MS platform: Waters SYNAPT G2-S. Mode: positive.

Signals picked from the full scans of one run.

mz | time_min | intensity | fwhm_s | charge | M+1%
279.067 | 7.63 | 2.1e3 | 62 | - | -
200.116 | 7.63 | 2.0e3 | 26 | - | -
335.938 | 7.63 | 1.9e3 | 19 | - | -
189.090 | 7.63 | 1.9e3 | 43 | - | -
793.268 | 7.63 | 1.8e3 | 21 | - | -
371.129 | 7.63 | 1.7e3 | 36 | - | -
337.130 | 7.63 | 1.6e3 | 36 | - | -
317.501 | 7.63 | 1.4e3 | 21 | - | -
179.085 | 7.66 | 2.8e3 | 36 | - | -
731.360 | 7.66 | 2.8e3 | 29 | - | -
154.076 | 7.66 | 2.8e3 | 28 | - | -
156.089 | 7.66 | 2.7e3 | 26 | - | -
169.064 | 7.66 | 2.7e3 | 32 | - | -
144.057 | 7.66 | 2.7e3 | 28 | - | -
335.512 | 7.66 | 2.6e3 | 24 | - | -
107.049 | 7.66 | 2.6e3 | 40 | - | -
414.146 | 7.66 | 2.6e3 | 45 | - | -
317.572 | 7.66 | 2.5e3 | 28 | - | -
375.391 | 7.66 | 2.5e3 | 21 | - | -
1119.583 | 7.66 | 2.4e3 | 16 | - | -
245.189 | 7.66 | 2.4e3 | 34 | - | -
403.152 | 7.66 | 2.4e3 | 36 | - | -
116.060 | 7.66 | 2.3e3 | 16 | - | -
289.179 | 7.66 | 2.3e3 | 45 | - | -
354.194 | 7.66 | 2.2e3 | 45 | - | -
149.132 | 7.66 | 1.8e3 | 45 | - | -
192.081 | 7.66 | 1.8e3 | 28 | - | -
566.268 | 7.66 | 1.6e3 | 49 | - | -
235.132 | 7.66 | 1.5e3 | 19 | - | -
170.072 | 7.70 | 2.7e3 | 30 | - | -
177.090 | 7.70 | 2.7e3 | 32 | - | -
235.168 | 7.70 | 2.6e3 | 38 | - | -
193.100 | 7.70 | 2.6e3 | 28 | - | -
199.147 | 7.70 | 2.6e3 | 28 | - | -
832.286 | 7.70 | 2.5e3 | 30 | - | -
241.194 | 7.70 | 2.5e3 | 32 | - | -
205.121 | 7.70 | 2.5e3 | 34 | - | -
149.096 | 7.70 | 2.4e3 | 30 | - | -
771.365 | 7.70 | 2.4e3 | 30 | - | -
229.158 | 7.70 | 2.3e3 | 32 | - | -
